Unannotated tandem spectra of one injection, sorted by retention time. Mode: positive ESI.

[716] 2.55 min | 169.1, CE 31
151.2 100

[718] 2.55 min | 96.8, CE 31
79.2 100
69.2 52
55.4 5

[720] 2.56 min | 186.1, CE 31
110.1 100
169.1 61
167.1 49
168.1 17
157.1 14
139.1 13
111.1 11
170.1 10
126.1 8
140.2 7
158.2 5
153.0 4
125.1 3
149.2 3
143.2 3
112.1 3
127.1 3
154.1 2
142.4 2
129.2 2
138.2 2
81.1 2

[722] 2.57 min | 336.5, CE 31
295.2 100
278.1 25
319.2 21
303.2 18
308.2 18
294.5 17
304.2 17
309.2 16
290.1 15
291.1 12
336.5 10
318.3 10
292.1 9
250.2 8
273.2 8
266.2 8
305.4 7
327.5 7
317.5 7
249.2 7
293.0 6
251.7 5

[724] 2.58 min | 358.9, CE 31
191.1 100
190.1 86
341.2 34
342.2 21
329.1 19
330.2 9
340.2 6
328.1 5
359.2 5
301.2 2
347.1 2
192.2 1
348.2 1
302.2 1
194.1 1

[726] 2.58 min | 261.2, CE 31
132.1 100
244.1 29
86.1 22
243.1 6
198.1 5
133.2 2
130.2 1
245.2 1

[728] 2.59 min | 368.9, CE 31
185.1 100
341.2 8
324.2 3
351.2 3
350.2 3
110.2 2
326.3 2
297.2 2
289.0 2
295.4 2
167.1 2
269.1 1
298.1 1
331.5 1
322.9 1
327.1 1
311.0 1

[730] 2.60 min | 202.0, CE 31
159.0 100
184.1 30
185.1 21
142.2 21
183.1 16
143.2 11
160.1 10
129.0 7
111.1 7
145.2 7
155.1 7
173.1 6
156.1 5
157.1 5
141.2 4
174.1 4
169.1 3
147.1 3
137.2 3
175.2 3
109.2 2
127.2 2

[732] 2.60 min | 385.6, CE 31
367.1 100
340.2 91
341.1 90
368.1 89
257.0 79
366.3 62
342.3 61
256.0 57
255.1 56
240.0 38
369.1 37
376.1 36
354.5 36
246.9 34
327.3 31
353.1 30
238.9 30
325.3 27
358.0 24
339.3 24
312.1 22
376.9 22

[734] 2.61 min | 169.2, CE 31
151.1 100
150.2 17
152.2 1

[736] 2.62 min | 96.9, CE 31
79.2 100
69.2 74
55.2 47
97.1 11
67.2 6
65.1 2

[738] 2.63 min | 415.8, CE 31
398.2 100
356.1 89
399.1 65
397.3 50
355.1 28
357.0 24
370.8 17
339.3 14
343.1 14
340.1 14
396.5 13
384.4 12
342.1 11
249.1 10
372.5 9
327.0 9
369.6 8
346.2 8
387.0 8
329.1 8
283.1 7
381.1 7

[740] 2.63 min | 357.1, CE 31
340.1 100

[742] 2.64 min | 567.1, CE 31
511.5 100
515.8 24
558.0 11
205.0 9
333.1 7
177.1 6
550.2 2
549.3 2
507.3 2
334.1 2
551.2 1
513.2 1
516.6 1
484.0 1

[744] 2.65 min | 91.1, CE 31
72.1 100
59.1 100
73.1 50
62.6 36
74.2 26
91.1 9
60.2 7
63.2 3

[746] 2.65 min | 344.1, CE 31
327.2 100

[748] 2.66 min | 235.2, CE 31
86.1 100
87.1 5

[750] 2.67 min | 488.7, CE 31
276.1 100
479.8 49
259.1 33
165.1 16
277.1 14
242.2 9
475.2 8
447.4 7
260.2 6
449.3 6
441.1 6
419.7 5
423.3 5
477.8 5
156.1 4
450.2 4
478.8 4
248.1 2
426.9 2
315.2 2
452.2 2
243.1 2

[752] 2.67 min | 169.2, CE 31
151.1 100
150.2 17
152.2 3

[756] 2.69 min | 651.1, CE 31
559.2 100
276.1 40
559.9 30
639.4 28
553.3 16
259.1 13
605.3 10
633.4 10
242.1 5
554.0 5
277.2 5
596.0 4
536.1 4
592.7 3
260.2 3
601.5 2
630.7 2
423.4 2
635.5 2
640.4 2
560.7 1
278.4 1

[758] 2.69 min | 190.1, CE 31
172.0 100
190.0 26
173.0 10
144.1 7
162.2 2
145.1 1

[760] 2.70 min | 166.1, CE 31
149.1 100
138.1 91
120.1 64
123.0 25
133.0 23
148.3 19
134.1 14
135.0 11
137.2 11
139.1 10
119.2 6
121.0 5
147.1 5
132.0 5
111.1 4
136.0 4
124.1 4
109.2 2
122.2 2
118.1 2
105.1 2
131.1 1

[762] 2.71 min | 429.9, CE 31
407.9 100
345.3 60
399.1 31
286.9 28
358.3 25
343.9 18
393.8 18
418.3 15
237.2 11
349.6 10
346.3 9
399.9 8
228.4 5
394.4 5
385.5 3
386.5 2
409.5 2
335.2 2
390.2 2
288.1 2
301.1 2
325.2 1

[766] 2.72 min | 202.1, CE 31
156.0 100
155.1 29
185.0 9
157.1 5
154.1 5
184.1 4

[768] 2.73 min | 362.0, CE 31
344.1 100

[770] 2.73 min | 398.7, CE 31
200.0 100
246.0 65
355.4 50
267.1 47
308.2 43
352.4 41
354.3 37
247.2 34
327.4 31
155.2 30
244.0 29
373.2 29
339.5 28
367.3 27
261.9 25
291.8 24
180.3 23
381.2 23
307.2 23
380.4 22
191.0 21
216.2 20

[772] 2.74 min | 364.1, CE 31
346.1 100
345.1 47

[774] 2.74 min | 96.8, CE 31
79.1 100
69.3 95
55.1 84

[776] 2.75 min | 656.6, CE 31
644.8 100
595.5 23
647.4 12
643.2 9
623.3 7
591.0 5
569.2 5
563.1 4
245.0 4
416.2 4
546.2 4
630.3 4
627.7 3
636.6 3
527.9 3
586.6 2
633.1 2
639.2 2
631.1 2
545.3 2
217.2 2
618.9 2

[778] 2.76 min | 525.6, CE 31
483.9 100
511.5 77
514.8 39
245.1 28
217.1 13
516.0 11
476.5 10
416.2 7
504.5 7
427.4 7
319.3 7
473.2 5
359.2 5
502.3 4
181.1 4
185.1 4
498.8 4
506.7 3
156.1 3
500.1 3
246.1 3
479.4 2

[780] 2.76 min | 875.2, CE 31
823.3 100
836.6 62
664.1 54
863.0 53
793.5 52
830.2 33
720.8 29
853.4 26
831.0 18
691.3 17
546.3 15
863.8 14
829.1 14
824.8 14
826.0 14
817.2 14
857.2 14
794.2 13
563.2 13
674.3 12
673.3 12
551.4 11

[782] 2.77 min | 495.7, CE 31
276.1 100
486.9 44
259.1 35
277.1 18
165.2 15
242.2 12
449.3 8
426.7 8
482.2 6
461.5 5
156.2 4
260.1 4
454.4 4
384.4 4
478.1 4
350.3 3
447.4 3
441.0 3
458.7 3
450.2 3
243.1 3
483.2 3

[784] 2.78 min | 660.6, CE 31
568.7 100
276.1 30
648.7 23
562.7 16
259.1 8
614.6 5
605.3 5
645.8 5
606.2 4
277.2 4
242.1 3
550.0 3
642.6 3
607.2 3
649.6 1
260.2 1
644.5 1
553.4 1
569.8 1
578.3 1
646.4 1
350.3 1

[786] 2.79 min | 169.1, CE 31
151.1 100
150.1 21
152.1 1
141.1 1

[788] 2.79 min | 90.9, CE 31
72.0 100
62.2 35
73.2 19
59.1 14
63.3 6
61.5 6
58.1 6
91.1 3
60.6 2

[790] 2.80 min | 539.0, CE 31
377.2 100

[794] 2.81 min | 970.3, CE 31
944.3 100
929.8 92
943.6 59
940.2 35
959.0 34
959.7 34
947.1 31
926.4 29
957.7 28
925.5 27
947.8 24
941.0 23
936.9 22
916.8 21
922.5 21
897.0 19
945.4 19
954.6 18
917.8 18
918.9 17
920.7 17
953.8 16

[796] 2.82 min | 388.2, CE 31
371.2 100

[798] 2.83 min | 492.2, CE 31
276.1 100
483.4 42
259.2 40
165.1 15
277.2 14
242.1 9
451.0 8
482.7 6
478.9 6
449.3 6
156.2 5
260.1 5
423.6 5
450.4 4
474.6 4
445.7 4
484.2 4
457.6 3
350.2 3
430.3 3
458.8 3
441.4 2

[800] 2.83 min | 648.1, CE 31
556.3 100
276.1 32
636.4 22
622.9 18
259.1 12
599.2 10
531.4 6
277.2 5
260.1 3
242.1 3
605.5 3
592.9 2
418.8 2
625.5 2
600.1 2
440.2 2
588.0 2
507.6 1
341.3 1
557.7 1
606.3 1
602.1 1

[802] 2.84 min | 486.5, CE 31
276.1 100
259.1 42
165.1 17
467.4 15
277.2 11
242.2 9
260.1 8
418.8 6
477.7 6
440.2 5
445.3 5
468.3 5
438.4 4
384.4 4
449.6 4
432.3 3
463.1 3
417.7 2
166.1 2
469.2 2
450.3 2
441.2 2

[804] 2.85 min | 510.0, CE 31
454.4 100
458.8 83
177.1 25
205.0 25
333.1 15
501.0 11
449.3 5
455.5 5
450.4 4
206.0 3
460.0 3
493.1 3
178.2 3
495.7 3
350.3 2
496.8 2
334.1 2
274.9 2
501.7 2
405.1 1
462.1 1
447.4 1

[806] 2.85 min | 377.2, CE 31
243.1 100
359.2 13
244.1 11
360.2 3

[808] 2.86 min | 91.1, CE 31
72.2 100
59.2 53
62.3 30
73.2 20
61.3 13
63.2 11
91.0 6
58.1 5
71.2 4

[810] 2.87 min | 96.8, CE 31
79.2 100
55.1 84
69.2 67
68.1 12
67.2 9
97.1 4
81.3 3

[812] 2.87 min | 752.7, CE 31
739.5 100
669.8 43
377.2 39
740.2 38
736.5 35
743.5 29
733.8 29
699.1 28
735.3 23
716.7 21
742.6 20
722.5 20
559.8 20
719.5 19
670.6 19
559.0 18
723.7 17
737.2 14
663.9 13
680.0 13
666.0 13
726.9 13

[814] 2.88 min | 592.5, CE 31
559.3 100
583.6 38
579.1 32
531.3 23
245.0 15
527.1 10
553.3 8
563.2 8
217.1 8
484.0 6
546.2 5
574.6 5
416.1 5
359.2 4
564.3 4
500.2 3
566.3 3
528.0 3
518.1 3
581.1 2
545.1 2
572.9 2

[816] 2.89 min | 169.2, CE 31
151.1 100
150.2 41
141.2 3
152.1 2

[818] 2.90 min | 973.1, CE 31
947.1 100
946.4 96
943.4 95
932.8 72
929.0 71
960.3 52
950.4 52
962.3 46
932.2 42
957.1 40
944.6 39
939.5 35
958.7 29
925.1 28
919.4 25
899.5 24
924.0 21
923.1 21
927.5 19
942.7 19
896.5 19
933.9 18

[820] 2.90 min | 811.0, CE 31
788.9 100
786.0 59
799.3 56
800.4 41
776.9 40
789.9 37
777.7 29
792.4 29
770.1 25
783.1 24
797.3 22
787.2 22
791.6 20
784.2 20
801.7 19
765.2 18
790.6 17
708.7 17
775.9 15
766.5 15
774.6 14
794.7 13

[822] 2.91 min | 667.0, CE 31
593.4 100
641.9 30
556.4 17
598.9 10
618.7 10
592.6 8
618.1 8
656.0 7
531.4 7
333.1 7
587.1 6
655.2 6
609.1 5
588.2 4
642.7 3
568.1 3
657.1 3
205.0 3
418.8 3
644.8 3
605.3 2
648.1 2

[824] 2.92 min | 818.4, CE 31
768.3 100
793.5 66
644.9 52
755.5 34
681.7 23
804.9 20
559.3 18
764.3 17
769.2 14
478.3 13
736.3 13
687.3 12
630.2 11
800.7 11
763.5 10
737.0 9
577.2 9
560.2 9
807.2 9
802.7 9
377.3 8
460.2 8

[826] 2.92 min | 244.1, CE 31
198.1 100
226.9 6
199.0 2

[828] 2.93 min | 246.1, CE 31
200.0 100
229.0 10
199.0 8
201.0 6
227.8 1
198.0 1

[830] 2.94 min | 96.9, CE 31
79.1 100
69.1 46
55.0 34
97.1 14

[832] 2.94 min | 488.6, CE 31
244.0 100
246.1 81
245.0 19
200.1 17
198.1 16
470.2 13
304.2 6
467.0 5
428.3 4
471.2 3
316.3 3
452.8 3
469.2 3
441.0 3
472.3 2
199.1 2
287.2 2
478.6 2
455.0 2
297.3 2
442.2 2
427.0 2

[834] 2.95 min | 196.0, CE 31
178.0 100
150.1 7
164.0 5

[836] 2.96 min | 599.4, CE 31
568.7 100
590.4 31
586.4 26
538.4 20
245.0 18
563.0 12
217.1 10
585.7 6
562.4 6
416.0 6
546.1 4
493.0 4
566.3 4
570.8 4
534.1 4
579.7 4
181.1 3
550.1 3
528.4 3
564.3 3
545.1 3
569.9 3

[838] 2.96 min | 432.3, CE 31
415.2 100

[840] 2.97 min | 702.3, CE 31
665.6 100
664.8 39
684.0 17
518.0 15
666.6 14
687.4 14
682.3 13
693.3 9
592.5 7
649.3 7
599.9 7
678.5 7
657.8 6
513.3 4
641.3 4
684.8 4
663.8 4
672.7 4
536.2 4
655.5 3
683.1 3
396.2 3

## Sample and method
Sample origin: Rattus norvegicus
Instrument: Thermo Q Exactive Orbitrap
Sample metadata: material: brain tissue; method: positive mode, reversed phase C18-PFP; chromatography: Reversed phase; ACE Excel 2 C18-PFP (100 x 2.1mm, 2um)
Dataset: Cocaine administration and withdrawal
Accession: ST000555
